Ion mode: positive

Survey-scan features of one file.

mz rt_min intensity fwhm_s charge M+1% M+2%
617.562 16.89 5.6e1 3 - - -
656.594 16.89 4.9e1 6 - - -
647.621 16.89 4.8e1 4 - - -
558.484 16.89 2.8e1 4 - - -
732.714 16.89 2.7e1 3 - - -
111.015 16.89 1.6e1 5 - - -
538.528 16.90 7.9e1 4 - - -
650.648 16.90 6.9e1 8 - - -
690.677 16.90 5.8e1 6 - - -
556.562 16.90 3.8e1 8 - - -
716.695 16.90 3.7e1 7 - - -
498.497 16.90 3.7e1 6 - - -
714.675 16.90 2.9e1 4 - - -
129.988 16.90 2.6e1 7 - - -
401.930 16.90 2.4e1 4 - - -
470.466 16.90 2.3e1 6 - - -
530.460 16.90 2.1e1 6 - - -
301.146 16.90 1.8e1 7 - - -
534.492 16.90 5.9e1 10 - - -
577.542 16.90 5.4e1 4 - - -
718.692 16.90 3.9e1 5 - - -
391.283 16.90 3.8e1 5 - - -
730.684 16.90 3.1e1 5 - - -
504.440 16.90 1.9e1 6 - - -
537.158 16.91 4.8e1 6 - - -
494.452 16.91 3.0e1 7 - - -
443.327 16.91 2.3e1 6 - - -
751.511 16.91 1.6e1 4 - - -
636.631 16.92 8.8e1 3 - - -
628.564 16.92 6.0e1 6 - - -
553.532 16.92 5.3e1 6 - - -
702.667 16.92 5.3e1 7 - - -
686.641 16.92 4.9e1 9 1 65 -
706.704 16.92 4.4e1 12 - - -
657.584 16.92 3.9e1 4 - - -
535.484 16.92 3.7e1 5 - - -
720.711 16.92 3.5e1 10 - - -
641.555 16.92 3.3e1 5 - - -
543.107 16.92 2.2e1 4 - - -
673.887 16.92 1.9e1 4 - - -
610.607 16.93 8.3e1 9 - - -
607.583 16.93 6.1e1 5 - - -
600.532 16.93 5.2e1 8 - - -
541.103 16.93 5.1e1 3 - - -
680.688 16.93 4.0e1 5 - - -
655.556 16.93 2.9e1 4 - - -
550.173 16.93 1.9e1 5 - - -
526.524 16.94 6.6e1 9 - - -
670.607 16.94 4.0e1 12 - - -
532.467 16.94 3.9e1 4 - - -
575.399 16.94 2.2e1 6 - - -
385.278 16.94 1.6e1 9 - - -
662.642 16.95 8.1e1 23 - - -
602.555 16.95 7.6e1 4 - - -
595.584 16.95 6.8e1 13 - - -
609.598 16.95 6.3e1 4 - - -
605.563 16.95 6.0e1 3 - - -
524.515 16.95 5.6e1 4 - - -
589.531 16.95 5.2e1 8 - - -
654.602 16.95 4.9e1 3 - - -
640.657 16.95 3.1e1 5 - - -
528.535 16.95 3.0e1 4 - - -
691.687 16.95 2.9e1 3 - - -
673.620 16.95 2.9e1 3 - - -
579.370 16.95 2.3e1 3 - - -
103.955 16.95 2.2e1 15 - - -
493.444 16.95 2.1e1 3 - - -
430.908 16.95 8.6e1 19 - - -
674.642 16.95 6.9e1 22 - - -
540.535 16.95 6.7e1 5 - - -
607.587 16.95 5.8e1 6 - - -
570.575 16.95 3.6e1 6 - - -
523.495 16.95 3.0e1 10 - - -
647.612 16.96 6.0e1 7 - - -
658.616 16.96 6.0e1 16 - - -
603.542 16.96 5.6e1 8 - - -
661.626 16.96 5.2e1 20 - - -
686.628 16.96 4.4e1 3 - - -
629.550 16.96 4.1e1 3 - - -
573.496 16.96 3.9e1 8 - - -
558.492 16.96 3.8e1 5 - - -
520.475 16.96 3.6e1 5 - - -
584.605 16.96 3.5e1 5 - - -
712.668 16.96 3.2e1 7 - - -
547.483 16.96 2.8e1 4 - - -
710.649 16.96 2.5e1 7 - - -
511.494 16.96 2.0e1 4 - - -
555.438 16.96 1.7e1 10 - - -
672.628 16.97 5.5e1 3 - - -
692.684 16.97 5.3e1 4 - - -
600.543 16.97 5.0e1 5 - - -
546.489 16.97 4.5e1 4 - - -
469.920 16.97 3.5e1 4 - - -
533.473 16.97 2.2e1 5 - - -
723.702 16.97 1.8e1 6 - - -
534.491 16.98 5.4e1 5 - - -
613.540 16.98 3.3e1 5 - - -
326.869 16.98 1.9e1 6 - - -
617.556 16.99 5.9e1 6 - - -
686.417 16.99 3.4e1 2 - - -
490.418 16.99 1.5e1 7 - - -
838.794 17.00 2.5e1 3 - - -
175.144 17.01 3.6e1 5 - - -
254.244 17.01 6.1e1 4 - - -
342.174 17.01 5.0e1 3 - - -
561.495 17.01 2.8e1 3 - - -
240.230 17.02 6.5e1 4 - - -
193.157 17.02 4.6e1 3 - - -
212.193 17.02 4.4e1 4 - - -
431.315 17.02 3.8e1 3 - - -
198.183 17.02 3.4e1 4 - - -
248.159 17.02 2.5e1 4 - - -
649.644 17.04 8.1e1 4 - - -
566.881 17.04 4.8e1 11 - - -
671.612 17.04 4.6e1 14 - - -
211.163 17.05 3.7e1 4 - - -
115.083 17.06 5.9e1 38 - - -
522.497 17.06 8.0e1 5 - - -
524.505 17.06 7.9e1 3 - - -
609.607 17.06 6.0e1 3 - - -
496.474 17.06 3.7e1 3 - - -
870.744 17.06 1.8e1 4 - - -
588.531 17.07 8.3e1 5 - - -
591.552 17.07 7.8e1 13 - - -
642.579 17.07 7.3e1 16 - - -
567.551 17.07 6.8e1 4 - - -
565.530 17.07 6.2e1 3 - - -
534.498 17.07 5.9e1 3 - - -
575.514 17.07 5.4e1 5 - - -
654.566 17.07 3.2e1 4 - - -
715.669 17.07 3.0e1 4 - - -
809.844 17.07 2.3e1 6 - - -
774.776 17.07 2.3e1 3 - - -
708.505 17.07 1.8e1 3 - - -
574.528 17.08 7.6e1 9 - - -
712.653 17.08 3.5e1 8 - - -
598.503 17.08 3.3e1 5 - - -
527.523 17.08 3.1e1 3 - - -
401.935 17.08 2.9e1 5 - - -
414.263 17.08 2.5e1 4 - - -
611.501 17.08 1.7e1 6 - - -
577.532 17.09 7.1e1 6 - - -
679.658 17.09 4.9e1 3 - - -
655.582 17.09 4.8e1 4 - - -
393.295 17.09 4.4e1 6 - - -
547.491 17.09 4.3e1 4 - - -
708.696 17.09 4.0e1 3 - - -
146.978 17.09 3.9e1 13 - - -
728.708 17.09 3.7e1 8 - - -
685.632 17.09 3.5e1 3 - - -
518.467 17.09 3.5e1 3 - - -
726.687 17.09 2.8e1 4 - - -
663.469 17.09 2.7e1 5 - - -
537.909 17.09 2.7e1 10 - - -
495.458 17.09 2.0e1 4 - - -
690.666 17.10 7.9e1 6 - - -
692.688 17.10 7.4e1 8 - - -
633.597 17.10 7.4e1 3 - - -
686.633 17.10 6.7e1 6 - - -
603.551 17.10 6.3e1 6 - - -
744.720 17.10 3.6e1 3 - - -
605.573 17.11 8.3e1 12 - - -
658.606 17.11 7.8e1 7 - - -
635.607 17.11 7.8e1 3 - - -
524.511 17.11 7.3e1 7 - - -
634.864 17.11 5.4e1 5 - - -
532.466 17.11 5.0e1 10 - - -
612.520 17.11 4.0e1 4 - - -
667.572 17.11 3.5e1 10 - - -
509.477 17.11 3.1e1 7 - - -
102.087 17.11 2.4e1 14 - - -
554.557 17.12 8.5e1 5 - - -
600.534 17.12 6.7e1 13 - - -
627.540 17.12 5.0e1 8 - - -
770.840 17.12 4.9e1 4 - - -
611.617 17.12 4.8e1 9 - - -
718.707 17.12 4.4e1 7 - - -
595.574 17.12 8.6e1 4 - - -
688.651 17.12 6.6e1 6 - - -
510.495 17.12 6.1e1 6 1 44 -
706.695 17.12 6.0e1 9 1 52 -
498.888 17.12 5.7e1 14 - - -
217.101 17.12 1.6e1 6 - - -
563.512 17.13 6.5e1 4 - - -
520.468 17.13 5.7e1 7 - - -
700.663 17.13 5.6e1 15 - - -
684.624 17.13 5.1e1 8 - - -
698.645 17.13 4.5e1 4 - - -
710.657 17.13 4.4e1 4 - - -
639.632 17.13 4.4e1 4 - - -
730.696 17.13 4.3e1 3 - - -
726.660 17.13 3.4e1 4 - - -
653.671 17.13 3.3e1 10 - - -
758.706 17.13 2.8e1 6 - - -
480.439 17.13 2.8e1 7 - - -
401.927 17.13 2.7e1 6 - - -
741.847 17.13 1.8e1 4 - - -
690.674 17.14 7.7e1 4 - - -
617.568 17.14 6.9e1 9 - - -
549.499 17.14 5.9e1 12 - - -
634.873 17.14 4.9e1 8 - - -
639.650 17.14 4.2e1 6 - - -
558.492 17.14 4.1e1 8 - - -
504.445 17.14 3.5e1 5 - - -
514.517 17.14 3.1e1 6 - - -
516.446 17.14 2.5e1 9 - - -
326.875 17.14 2.4e1 7 - - -
493.444 17.14 2.0e1 5 - - -
464.408 17.14 1.8e1 5 - - -
143.068 17.14 1.8e1 4 - - -
605.564 17.15 8.5e1 28 - - -
546.484 17.15 6.6e1 10 - - -
494.451 17.15 4.5e1 4 - - -
469.913 17.15 4.4e1 11 - - -
673.882 17.15 2.6e1 6 - - -
697.630 17.15 2.3e1 5 - - -
472.474 17.15 1.7e1 6 - - -
649.629 17.16 7.2e1 8 - - -
551.517 17.16 6.0e1 8 - - -
670.605 17.16 5.4e1 6 - - -
716.691 17.16 5.2e1 5 - - -
484.468 17.16 3.8e1 11 - - -
802.781 17.16 3.7e1 6 - - -
906.817 17.16 2.6e1 3 - - -
619.577 17.17 8.6e1 13 - - -
666.671 17.17 7.7e1 5 - - -
672.623 17.17 7.1e1 14 - - -
566.878 17.17 7.0e1 15 - - -
647.617 17.17 6.5e1 14 - - -
684.633 17.17 6.3e1 3 - - -
686.641 17.17 5.5e1 9 - - -
643.567 17.17 5.0e1 10 - - -
714.684 17.17 4.5e1 10 - - -
685.620 17.17 3.7e1 5 - - -
727.683 17.17 2.7e1 3 - - -
497.480 17.17 2.7e1 9 - - -
495.462 17.17 2.5e1 3 - - -
513.513 17.17 2.4e1 4 - - -
313.237 17.17 1.9e1 4 - - -
635.615 17.17 8.1e1 4 - - -
672.632 17.17 7.1e1 7 - - -
656.595 17.17 6.9e1 8 - - -
534.487 17.17 6.8e1 13 - - -
702.666 17.17 6.5e1 9 - - -
553.539 17.17 6.2e1 6 - - -
742.703 17.17 3.1e1 12 - - -
584.479 17.17 3.0e1 3 - - -
385.282 17.17 2.4e1 6 - - -
784.751 17.17 1.9e1 4 - - -
674.635 17.18 8.2e1 10 - - -
413.259 17.18 7.0e1 5 - - -
597.602 17.18 6.2e1 6 - - -
129.988 17.18 3.3e1 8 - - -
504.455 17.18 2.4e1 4 - - -
902.691 17.18 1.7e1 4 - - -
136.022 17.18 1.6e1 7 - - -
581.566 17.19 8.3e1 32 - - -
265.958 17.19 8.3e1 16 - - -
540.532 17.19 7.9e1 6 - - -
614.540 17.19 7.8e1 11 - - -
704.684 17.19 7.0e1 24 - - -
531.372 17.19 4.6e1 6 - - -
699.625 17.19 3.1e1 6 - - -
705.525 17.19 2.5e1 5 - - -
507.451 17.19 2.3e1 4 - - -
529.535 17.19 1.6e1 3 - - -
515.881 17.19 1.6e1 4 - - -
548.505 17.20 8.8e1 10 - - -
362.921 17.20 7.7e1 12 - - -
614.554 17.20 7.2e1 4 - - -
569.566 17.20 5.7e1 8 - - -
698.653 17.20 5.1e1 4 - - -
498.493 17.20 5.1e1 20 - - -
487.359 17.20 4.7e1 12 - - -
393.297 17.20 3.6e1 4 - - -
571.465 17.20 2.6e1 5 - - -
543.450 17.20 2.2e1 10 - - -
579.552 17.21 8.1e1 12 - - -
593.564 17.21 7.8e1 10 - - -
690.668 17.21 7.7e1 4 - - -
526.520 17.21 7.0e1 36 - - -
645.597 17.21 6.4e1 9 - - -
441.290 17.21 6.0e1 4 - - -
537.499 17.21 5.5e1 12 - - -
730.684 17.21 4.3e1 4 - - -
401.934 17.21 3.3e1 5 - - -
480.439 17.21 3.1e1 6 - - -
513.509 17.21 2.5e1 17 - - -
500.510 17.21 2.4e1 4 - - -
938.746 17.21 2.2e1 8 - - -
326.868 17.21 2.1e1 6 - - -
688.653 17.22 7.4e1 8 - - -
577.543 17.22 6.9e1 9 - - -
510.489 17.22 6.3e1 12 - - -
572.508 17.22 6.1e1 5 - - -
584.588 17.22 5.0e1 7 - - -
740.682 17.22 2.9e1 3 - - -
766.710 17.22 2.8e1 9 - - -
341.265 17.22 2.1e1 6 - - -
486.481 17.22 2.0e1 5 - - -
631.572 17.23 7.0e1 4 - - -
702.675 17.23 6.7e1 5 - - -
586.518 17.23 5.5e1 12 - - -
599.509 17.23 4.6e1 5 - - -
555.551 17.23 3.8e1 5 - - -
492.441 17.23 3.1e1 8 - - -
516.436 17.23 2.1e1 5 - - -
565.535 17.23 7.5e1 17 - - -
634.866 17.23 5.9e1 2 - - -
399.313 17.23 5.5e1 4 - - -
406.318 17.23 4.4e1 4 - - -
506.468 17.23 4.4e1 6 - - -
544.472 17.23 3.8e1 4 - - -
669.600 17.23 3.4e1 13 - - -
712.660 17.23 3.4e1 5 - - -
681.657 17.23 3.3e1 5 - - -
756.727 17.23 2.7e1 5 - - -
528.443 17.23 2.4e1 4 - - -
651.866 17.23 1.9e1 5 - - -
639.535 17.23 1.8e1 5 - - -
186.146 17.23 1.7e1 4 - - -
554.555 17.24 7.9e1 6 - - -
422.330 17.24 7.9e1 6 - - -
589.542 17.24 6.5e1 15 - - -
629.552 17.24 5.8e1 3 - - -
494.463 17.24 4.3e1 11 - - -
838.831 17.24 4.1e1 7 - - -
673.869 17.24 3.0e1 7 - - -
611.611 17.25 5.5e1 8 - - -
741.882 17.25 2.4e1 3 - - -
197.976 17.25 1.5e1 4 - - -
541.546 17.26 4.4e1 6 - - -
598.616 17.26 4.2e1 7 - - -
744.720 17.26 3.5e1 5 - - -
518.450 17.26 3.0e1 5 - - -
711.503 17.26 2.3e1 5 - - -
466.412 17.26 2.2e1 4 - - -
661.616 17.27 6.9e1 7 - - -
753.415 17.27 5.7e1 5 1 60 -
777.525 17.27 4.8e1 6 1 64 -
558.483 17.27 4.2e1 7 - - -
547.493 17.27 4.1e1 5 - - -
654.693 17.27 3.1e1 5 - - -
530.827 17.27 2.8e1 5 - - -
732.479 17.27 2.0e1 3 - - -
107.966 17.27 2.0e1 15 - - -
601.531 17.28 7.0e1 12 - - -
657.593 17.28 5.2e1 7 - - -
1083.761 17.28 4.9e1 6 1 81 -
653.648 17.28 4.4e1 4 - - -
766.725 17.28 3.4e1 4 - - -
870.755 17.28 3.1e1 10 - - -
697.635 17.28 2.8e1 7 - - -
692.681 17.28 7.4e1 12 - - -
736.519 17.28 5.5e1 2 - - -
645.600 17.28 5.5e1 6 - - -
665.662 17.28 5.1e1 4 - - -
1347.849 17.28 5.0e1 4 1 92 -
689.656 17.28 4.8e1 17 - - -
698.633 17.28 4.8e1 5 - - -
737.542 17.28 4.1e1 4 - - -
717.673 17.28 3.7e1 4 - - -
514.515 17.28 2.6e1 5 - - -
502.421 17.28 2.1e1 6 - - -
143.065 17.28 2.0e1 14 - - -
600.544 17.29 6.0e1 5 - - -
684.634 17.29 5.9e1 8 - - -
553.540 17.29 5.5e1 5 - - -
731.485 17.29 4.2e1 6 - - -
521.473 17.29 3.0e1 11 - - -
504.445 17.29 2.8e1 5 - - -
1075.720 17.29 1.8e1 3 - - -
616.573 17.30 8.6e1 5 - - -
265.962 17.30 7.9e1 4 - - -
498.892 17.30 7.6e1 10 - - -
747.517 17.30 5.4e1 8 - - -
572.496 17.30 5.0e1 5 - - -
549.501 17.30 4.9e1 5 - - -
520.473 17.30 4.8e1 7 - - -
584.600 17.30 3.8e1 4 - - -
484.478 17.30 3.8e1 4 - - -
509.472 17.30 3.3e1 5 - - -
706.501 17.30 2.7e1 3 - - -
339.337 17.30 2.4e1 7 - - -
635.606 17.31 8.0e1 7 - - -
686.648 17.31 7.0e1 5 - - -
670.618 17.31 5.5e1 9 - - -
496.474 17.31 4.8e1 6 - - -
525.508 17.31 4.4e1 17 - - -
555.562 17.31 3.2e1 5 - - -
186.141 17.31 2.5e1 5 - - -
571.589 17.31 1.9e1 4 - - -
546.481 17.32 5.2e1 4 - - -
157.083 17.32 4.6e1 3 - - -
535.483 17.32 4.3e1 8 - - -
533.468 17.32 3.2e1 3 - - -
639.546 17.32 3.2e1 6 - - -
688.656 17.33 7.9e1 13 - - -
567.550 17.33 6.4e1 8 - - -
770.826 17.33 5.6e1 17 - - -
